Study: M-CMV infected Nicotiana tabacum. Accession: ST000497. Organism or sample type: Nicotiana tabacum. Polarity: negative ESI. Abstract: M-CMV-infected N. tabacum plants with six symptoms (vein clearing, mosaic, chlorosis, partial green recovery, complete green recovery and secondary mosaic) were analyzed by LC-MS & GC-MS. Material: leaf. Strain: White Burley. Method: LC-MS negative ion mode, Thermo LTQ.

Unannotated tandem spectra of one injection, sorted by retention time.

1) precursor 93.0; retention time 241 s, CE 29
M/Z = 92.7; 91.8
norm. int. = 100; 4

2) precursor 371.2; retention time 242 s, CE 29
M/Z = 354.4; 353.3; 341.5; 327.1; 297.2; 209.0; 178.9; 161.9; 160.8; 158.8; 143.0; 128.8; 124.9; 118.9; 112.9
norm. int. = 3; 4; 5; 2; 1; 28; 3; 3; 100; 12; 5; 2; 3; 2; 14

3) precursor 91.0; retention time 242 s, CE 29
M/Z = 90.7; 71.0; 60.9
norm. int. = 100; 1; 1

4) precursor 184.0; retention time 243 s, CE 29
M/Z = 171.0; 166.9; 165.9; 165.0; 164.1; 156.1; 154.9; 154.0; 152.7; 150.9; 147.8; 147.0; 145.8; 145.0; 144.0; 141.1; 139.9; 138.9; 135.9; 134.0; 132.9; 131.9; 127.1; 123.6; 120.9; 119.8; 115.8; 114.8; 110.7; 108.3; 102.9; 92.3; 90.9; 90.0; 88.9; 68.8
norm. int. = 44; 29; 83; 97; 13; 6; 48; 7; 18; 10; 10; 22; 8; 14; 9; 41; 42; 54; 7; 24; 28; 17; 8; 35; 34; 15; 18; 22; 11; 8; 9; 31; 13; 10; 100; 18

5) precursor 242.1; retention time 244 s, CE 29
M/Z = 226.1; 225.1; 224.0; 182.1; 181.1
norm. int. = 12; 100; 4; 6; 63

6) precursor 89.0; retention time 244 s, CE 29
M/Z = 88.7; 87.7
norm. int. = 100; 12

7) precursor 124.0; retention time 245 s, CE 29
M/Z = 123.8; 105.9; 104.8; 103.7; 96.9; 92.8; 91.7; 90.8; 80.9; 79.7; 79.1; 78.0; 68.9; 61.8; 59.8
norm. int. = 68; 1; 34; 9; 4; 6; 2; 7; 2; 75; 7; 3; 2; 100; 7

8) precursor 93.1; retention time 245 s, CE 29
M/Z = 92.7; 61.9; 59.9
norm. int. = 100; 1; 1

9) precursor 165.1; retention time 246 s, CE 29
M/Z = 164.9; 150.0; 148.9; 148.0; 146.8; 146.0; 138.0; 137.0; 136.1; 135.0; 134.0; 132.9; 131.9; 122.0; 120.9; 120.1; 118.9; 117.9; 116.9; 114.9; 104.1; 102.9; 101.7; 100.9; 99.7; 92.9; 92.2; 91.0; 87.8; 86.7; 75.9; 74.9; 73.8; 61.9; 60.8; 59.8
norm. int. = 43; 15; 68; 7; 64; 17; 7; 100; 37; 7; 12; 41; 6; 9; 41; 11; 9; 10; 5; 7; 7; 15; 19; 20; 13; 28; 5; 5; 12; 17; 11; 21; 21; 5; 9; 12

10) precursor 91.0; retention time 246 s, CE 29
M/Z = 90.8; 76.9; 60.0
norm. int. = 100; 1; 1

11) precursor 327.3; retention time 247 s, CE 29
M/Z = 310.3; 309.2; 308.4; 307.2; 292.2; 291.1; 274.3; 273.2; 257.2; 247.2; 240.2; 239.0; 230.2; 229.1; 227.2; 222.1; 221.0; 213.0; 212.1; 211.2; 210.1; 209.1; 203.0; 201.1; 200.0; 199.0; 197.1; 193.1; 185.1; 183.2; 177.2; 172.0; 170.9; 164.9; 155.0; 137.0
norm. int. = 6; 39; 4; 5; 19; 81; 2; 9; 3; 10; 2; 21; 13; 100; 5; 3; 19; 2; 6; 41; 2; 18; 2; 15; 3; 2; 5; 4; 3; 2; 3; 10; 87; 4; 6; 3

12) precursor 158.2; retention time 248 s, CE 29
M/Z = 158.1; 157.0
norm. int. = 100; 5
